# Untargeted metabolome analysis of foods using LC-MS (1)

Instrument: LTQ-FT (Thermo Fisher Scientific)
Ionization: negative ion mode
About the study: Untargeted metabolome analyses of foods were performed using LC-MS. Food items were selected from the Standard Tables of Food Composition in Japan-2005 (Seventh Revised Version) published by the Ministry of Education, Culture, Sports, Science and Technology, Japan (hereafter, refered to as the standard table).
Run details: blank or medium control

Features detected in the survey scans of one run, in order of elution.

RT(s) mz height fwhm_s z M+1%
3634 424.953 9.4e2 23 - -
3634 460.365 7.5e2 34 - -
3634 502.215 7.4e2 30 - -
3638 211.096 7.6e2 20 - -
3638 423.220 6.3e2 131 - -
3641 613.828 1.8e3 20 - -
3641 450.221 5.9e2 63 - -
3641 1118.858 5.4e2 826 - -
3644 550.134 5.9e2 84 - -
3647 613.792 1.9e3 20 - -
3647 789.160 1.5e3 23 - -
3647 520.711 9.9e2 482 - -
3647 394.586 9.0e2 23 - -
3647 424.933 7.7e2 23 - -
3647 460.350 7.4e2 16 - -
3651 690.524 2.1e3 23 - -
3651 613.803 2.1e3 64 - -
3654 519.708 6.2e2 458 - -
3654 317.213 5.2e2 74 - -
3657 789.188 1.5e3 30 - -
3657 289.182 8.0e2 14 - -
3657 317.177 7.7e2 70 - -
3657 243.141 5.4e2 37 - -
3661 394.606 1.2e3 14 - -
3661 502.227 8.8e2 30 - -
3661 920.716 8.6e2 40 - -
3661 1104.852 6.7e2 40 - -
3668 613.850 1.5e3 23 - -
3668 311.166 8.7e2 67 - -
3668 417.227 6.5e2 17 - -
3671 289.182 7.5e2 33 - -
3678 424.962 9.3e2 33 - -
3678 394.625 5.8e2 30 - -
3681 613.840 2.0e3 17 - -
3681 552.462 1.3e3 27 - -
3684 424.966 1.3e3 17 - -
3687 1381.068 1.2e3 37 - -
3687 424.972 1.1e3 37 - -
3687 460.380 1.0e3 27 - -
3687 424.980 5.7e2 33 - -
3691 789.201 1.7e3 50 - -
3691 552.453 1.5e3 44 - -
3691 502.231 1.1e3 33 - -
3694 311.166 8.0e2 63 - -
3694 460.360 7.2e2 83 - -
3694 520.963 5.2e2 37 - -
3697 479.847 5.9e2 40 - -
3701 552.441 1.5e3 17 - -
3701 394.603 1.4e3 23 - -
3701 424.957 1.4e3 27 - -
3701 502.220 1.0e3 23 - -
3701 460.370 9.0e2 20 - -
3701 368.297 5.2e2 13 - -
3704 1104.839 8.5e2 33 - -
3704 357.244 7.2e2 60 - -
3711 690.532 2.1e3 30 - -
3711 502.208 7.2e2 50 - -
3711 403.248 6.2e2 103 - -
3714 613.784 2.0e3 23 - -
3714 394.584 9.8e2 17 - -
3714 613.774 6.7e2 17 - -
3714 262.154 5.9e2 30 - -
3714 1110.150 5.5e2 66 - -
3717 317.194 7.2e2 77 - -
3717 368.283 5.1e2 30 - -
3724 552.419 1.5e3 46 - -
3724 424.939 1.3e3 26 - -
3724 460.352 8.9e2 40 - -
3724 502.200 8.4e2 33 - -
3724 837.206 5.2e2 455 - -
3727 789.164 1.6e3 43 - -
3727 1380.990 1.2e3 40 - -
3727 1104.810 7.8e2 40 - -
3727 957.118 5.3e2 241 - -
3727 483.719 5.2e2 33 - -
3731 424.948 9.8e2 27 - -
3731 520.460 8.6e2 462 - -
3734 243.141 1.1e3 37 - -
3734 394.593 1.0e3 36 - -
3734 424.944 9.7e2 53 - -
3737 311.166 8.3e2 27 - -
3737 386.014 7.0e2 33 - -
3741 613.793 1.9e3 43 - -
3741 690.511 1.6e3 46 - -
3741 275.167 1.5e3 96 - -
3741 394.584 1.1e3 13 - -
3741 339.233 5.8e2 60 - -
3747 424.961 1.2e3 36 - -
3747 460.371 9.0e2 26 - -
3747 502.226 8.7e2 36 - -
3747 289.182 7.1e2 66 - -
3751 789.195 1.7e3 30 - -
3751 394.607 1.1e3 36 - -
3751 423.220 7.6e2 227 - -
3754 424.951 1.1e3 40 - -
3754 403.212 8.7e2 268 1 36
3754 502.215 7.6e2 26 - -
3754 331.192 6.4e2 56 - -
3757 1381.042 1.1e3 26 - -
3757 371.223 8.3e2 255 - -
3757 317.194 5.7e2 36 - -
3761 319.192 1.8e3 36 - -
3761 552.444 1.5e3 30 - -
3761 1104.852 9.0e2 36 - -
3761 920.720 8.2e2 26 - -
3761 424.972 5.8e2 26 - -
3761 552.459 5.5e2 23 - -
3764 613.800 2.0e3 33 - -
3764 789.163 1.6e3 13 - -
3767 613.831 1.3e3 20 - -
3767 357.244 7.8e2 60 - -
3767 552.450 7.2e2 33 - -
3767 690.571 6.7e2 30 - -
3767 502.220 6.4e2 47 - -
3770 389.233 1.0e3 123 - -
3770 303.198 9.8e2 183 - -
3774 690.533 2.0e3 26 - -
3774 552.429 1.3e3 30 - -
3774 394.597 1.0e3 90 - -
3774 460.362 8.6e2 53 - -
3777 789.156 1.2e3 24 - -
3777 394.591 9.2e2 33 - -
3777 424.936 7.4e2 30 - -
3780 311.166 8.0e2 37 - -
3780 449.217 5.8e2 399 - -
3780 368.293 5.2e2 43 - -
3787 385.202 9.2e2 170 - -
3791 588.948 1.1e3 47 - -
3791 1110.056 5.8e2 44 - -
3794 242.985 6.2e2 37 - -
3794 480.965 5.3e2 34 - -
3797 394.602 1.0e3 67 - -
3797 424.954 9.7e2 67 - -
3797 613.843 9.2e2 23 - -
3797 460.368 7.1e2 27 - -
3801 317.177 1.1e3 40 - -
3804 613.792 1.4e3 44 - -
3811 613.835 2.1e3 17 - -
3811 552.454 1.3e3 20 - -
3811 424.966 1.1e3 34 - -
3811 331.192 8.9e2 37 - -
3821 317.213 7.1e2 170 - -
3828 424.948 1.1e3 14 - -
3828 357.244 7.2e2 24 - -
3831 389.233 1.1e3 67 - -
3834 424.976 7.9e2 34 - -
3838 275.167 2.1e3 27 - -
3838 405.264 5.1e2 130 - -
3841 690.510 9.4e2 20 - -
3841 552.416 7.3e2 27 - -
3844 483.718 8.5e2 445 - -
3844 749.417 5.2e2 280 - -
3848 552.454 9.3e2 23 - -
3851 424.957 1.3e3 47 - -
3851 394.606 1.2e3 37 - -
3851 502.224 9.4e2 47 - -
3851 460.369 8.5e2 84 - -
3851 368.298 5.6e2 108 - -
3854 359.259 7.7e2 33 - -
3854 502.217 7.3e2 94 - -
3858 789.193 1.7e3 33 - -
3858 552.445 1.5e3 40 - -
3858 613.835 1.5e3 30 - -
3858 1381.046 1.2e3 33 - -
3858 394.611 1.0e3 37 - -
3858 920.718 8.5e2 33 - -
3861 1104.853 7.4e2 33 - -
3864 403.212 1.2e3 306 - -
3864 424.968 1.1e3 47 - -
3864 424.962 1.0e3 50 - -
3864 502.231 7.0e2 37 - -
3868 389.233 1.1e3 44 - -
3868 394.616 7.8e2 13 - -
3871 1348.902 8.7e2 67 - -
3871 460.373 7.5e2 23 - -
3874 357.244 9.9e2 50 - -
3878 552.412 1.4e3 17 - -
3878 424.938 1.2e3 13 - -
3878 394.585 1.1e3 17 - -
3878 460.348 8.0e2 24 - -
3881 613.816 1.8e3 24 - -
3881 920.706 8.1e2 20 - -
3884 394.602 1.1e3 27 - -
3884 257.156 5.6e2 94 - -
3888 394.598 1.1e3 30 - -
3891 613.804 2.1e3 30 - -
3891 789.172 1.6e3 20 - -
3891 552.428 1.4e3 34 - -
3891 460.359 7.3e2 54 - -
3891 502.209 7.3e2 30 - -
3891 339.233 5.7e2 90 - -
3895 394.592 9.2e2 27 - -
3895 327.215 5.9e2 74 - -
3895 449.217 5.3e2 156 - -
3898 552.419 1.1e3 20 - -
3901 353.213 1.2e3 123 - -
3905 690.553 1.9e3 30 - -
3912 613.787 2.1e3 30 - -
3912 424.935 1.1e3 17 - -
3912 1104.788 9.7e2 17 - -
